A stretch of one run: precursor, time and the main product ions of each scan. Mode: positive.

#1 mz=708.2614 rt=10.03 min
317.0378 3
433.1170 3
651.2055 9
653.2075 4
667.2354 100
667.7381 6
668.2410 41
668.7491 4
669.2307 55
670.2399 12
671.2239 5
685.2493 6
686.2453 4
687.2477 4
708.2595 5

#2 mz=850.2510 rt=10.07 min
149.0393 5
167.0579 17
223.0649 28
224.0638 5
225.0437 10
225.0714 5
226.0349 7
266.9996 5
281.0508 16
283.0310 5
285.0075 14
297.0785 7
299.0605 47
300.0582 11
301.0563 9
303.0210 9
304.0270 5
341.0158 16
343.0116 6
355.0698 100
356.0714 26
357.0649 11
358.0615 5
359.0282 53
360.0237 15
361.0201 6
371.0993 28
372.0967 8
373.0825 14
374.0743 6
375.0721 6
429.0865 24
430.0869 6
431.0818 8
445.1247 6
446.1221 9

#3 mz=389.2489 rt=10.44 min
104.9969 6
176.0625 5
242.0176 5
243.8987 6
249.2667 7
254.1335 5
320.2318 5
387.1938 7
387.2342 15
387.2761 33
389.2505 100

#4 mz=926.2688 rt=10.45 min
167.0541 5
223.0636 15
225.0832 5
226.0454 9
227.0191 6
239.0907 9
266.9977 6
268.0137 6
268.9815 11
281.0489 11
284.8221 5
285.0070 29
286.0156 5
298.0820 10
299.0634 32
300.0592 9
301.0573 16
341.0213 10
355.0668 100
356.0682 48
357.0646 25
359.0266 35
360.0318 7
361.0224 8
371.0993 36
373.0778 13
374.0882 5
400.9900 5
415.0448 10
429.0934 25
430.0874 21
432.0802 6
445.1169 5
447.1276 5
503.0988 8
503.1326 6

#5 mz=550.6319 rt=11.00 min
80.9470 2
138.9076 3
142.9002 4
173.0783 3
176.0686 3
226.9859 2
265.8932 3
298.3552 4
355.0715 3
548.3414 4
550.6282 100

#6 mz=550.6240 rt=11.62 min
105.1125 4
182.8922 3
229.0026 4
393.1614 3
410.1303 4
535.2151 4
544.5732 3
547.3635 7
550.6274 100

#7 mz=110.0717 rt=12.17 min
83.9330 9
85.9385 12
97.9544 23
98.9637 100
100.9592 24
101.9517 8

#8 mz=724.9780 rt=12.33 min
582.0140 8
602.0225 5
637.9483 3
681.9543 10
683.9494 20
684.9502 5
685.9488 7
701.9603 100
702.9633 13
703.9591 38
704.9540 3
711.9580 11
713.9630 3
724.9794 5

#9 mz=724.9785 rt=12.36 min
582.0167 10
602.0210 6
637.9463 5
661.9434 3
663.9465 7
681.9554 13
683.9498 21
685.9568 5
701.9604 100
702.9677 18
703.9615 41
705.9753 4
711.9601 15
724.9793 4

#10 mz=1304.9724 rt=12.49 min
622.0289 3
683.9492 19
684.9601 4
685.9510 5
701.9604 100
702.9651 13
703.9609 35
704.9756 4
711.9588 13
713.9591 6
1304.9740 17

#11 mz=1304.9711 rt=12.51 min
683.9612 14
684.9567 3
685.9633 6
701.9606 100
702.9614 13
703.9601 34
704.9680 4
711.9574 9
1304.9795 15

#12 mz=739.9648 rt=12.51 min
105.0359 9
130.9374 8
455.9781 10
487.6935 9
517.9875 8
540.0068 35
564.0280 11
565.0241 10
583.0259 8
589.9842 7
593.6408 10
595.9183 7
602.0191 51
612.6119 7
622.0226 19
629.9457 12
637.9566 8
639.6034 7
647.9620 8
649.9504 13
656.0104 9
664.0323 8
675.9586 10
677.9669 100
678.9794 11
679.9720 11
694.9888 11
695.9744 57
696.9898 18
701.9789 10
709.9651 8
719.9588 9
721.9502 38
722.9521 18
736.0784 9
739.9610 56

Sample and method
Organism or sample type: Mus musculus
MS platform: impact
Material: caecum tissue
Method: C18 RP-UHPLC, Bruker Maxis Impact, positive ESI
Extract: methanol-water (1:1)
Health: healthy
Project: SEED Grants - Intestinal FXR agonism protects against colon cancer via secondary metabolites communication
